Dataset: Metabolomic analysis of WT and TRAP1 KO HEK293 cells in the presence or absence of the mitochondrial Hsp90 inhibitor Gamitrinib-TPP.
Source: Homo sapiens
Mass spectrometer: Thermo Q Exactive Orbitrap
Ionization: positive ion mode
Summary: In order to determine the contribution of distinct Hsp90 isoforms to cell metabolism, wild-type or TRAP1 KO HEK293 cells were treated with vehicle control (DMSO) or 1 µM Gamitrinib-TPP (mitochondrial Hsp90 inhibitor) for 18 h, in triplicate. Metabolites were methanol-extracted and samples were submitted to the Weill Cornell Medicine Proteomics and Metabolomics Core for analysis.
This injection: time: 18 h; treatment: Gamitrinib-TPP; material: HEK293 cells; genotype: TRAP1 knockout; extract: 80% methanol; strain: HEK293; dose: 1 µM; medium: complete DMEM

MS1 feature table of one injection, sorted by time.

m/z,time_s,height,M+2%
314.964,902,2.1e4,-
176.995,902,1.5e4,-
243.158,903,3.7e4,-
292.982,903,1.8e4,-
625.932,903,1.4e4,-
527.958,905,7.1e4,-
546.988,905,3.3e4,-
522.988,905,2.6e4,-
191.139,905,1.6e4,-
521.949,905,1.5e4,-
365.049,906,3.7e4,-
543.959,906,2.0e4,-
549.939,906,1.9e4,-
505.975,907,2.0e5,-
447.122,907,4.1e4,-
501.018,907,3.6e4,-
223.083,908,6.2e4,-
565.940,908,2.0e4,-
215.016,910,1.3e5,-
112.051,910,1.1e5,-
316.051,912,5.3e4,-
334.975,912,2.6e4,-
454.935,912,1.7e4,-
153.066,912,1.6e4,-
135.067,912,1.4e4,-
356.957,914,4.7e4,-
420.938,914,1.9e4,-
564.798,914,1.5e4,-
411.124,915,7.7e4,-
252.972,915,3.5e4,-
433.107,915,3.1e4,-
341.003,916,3.6e4,-
297.057,916,2.0e4,-
258.980,918,2.8e4,-
360.069,918,2.5e4,-
384.967,922,3.6e4,-
306.075,922,3.1e4,-
478.837,922,1.5e4,-
256.899,922,1.5e4,-
134.101,923,6.8e4,-
440.824,923,2.4e4,-
300.892,924,1.2e5,-
115.087,926,8.9e4,-
189.135,926,4.0e4,-
251.160,926,1.5e4,-
183.975,927,2.1e5,-
262.907,927,2.1e5,-
158.922,927,1.0e5,-
380.859,927,5.1e4,-
278.881,927,4.9e4,-
322.874,927,4.0e4,-
284.889,927,2.7e4,-
341.918,927,2.2e4,-
224.951,927,1.5e4,-
460.842,927,1.5e4,-
240.925,928,1.1e5,-
326.888,928,3.5e4,-
259.961,928,2.0e4,-
360.884,928,2.0e4,-
458.848,928,1.5e4,-
161.129,929,2.2e5,-
382.866,929,3.3e4,-
484.832,929,2.7e4,-
163.108,929,2.0e4,-
340.884,931,7.2e4,-
316.866,931,2.3e4,-
320.885,932,1.7e4,-
377.926,932,1.5e4,-
424.102,933,1.1e5,-
446.084,933,3.4e4,-
140.082,933,1.8e4,-
418.862,933,1.7e4,-
222.112,933,1.6e4,-
263.087,933,1.5e4,-
328.075,935,8.8e4,-
306.093,935,8.5e4,-
404.865,935,3.8e4,-
420.851,935,2.6e4,-
162.132,935,2.0e4,-
199.949,935,1.4e4,-
360.858,936,2.2e4,-
506.814,937,2.0e4,-
356.858,939,1.6e4,-
482.842,940,1.5e4,-
366.881,941,2.3e4,-
362.985,943,3.7e4,-
358.030,945,4.8e4,-
144.102,947,3.1e4,-
541.025,948,3.8e4,-
545.981,949,1.9e5,-
562.993,949,2.2e4,-
589.944,949,2.2e4,-
585.960,949,1.9e4,-
322.993,949,1.7e4,-
605.947,949,1.6e4,-
152.057,951,2.3e4,-
643.945,951,2.0e4,-
665.925,951,1.5e4,-
567.963,952,7.9e4,-
581.005,952,2.3e4,-
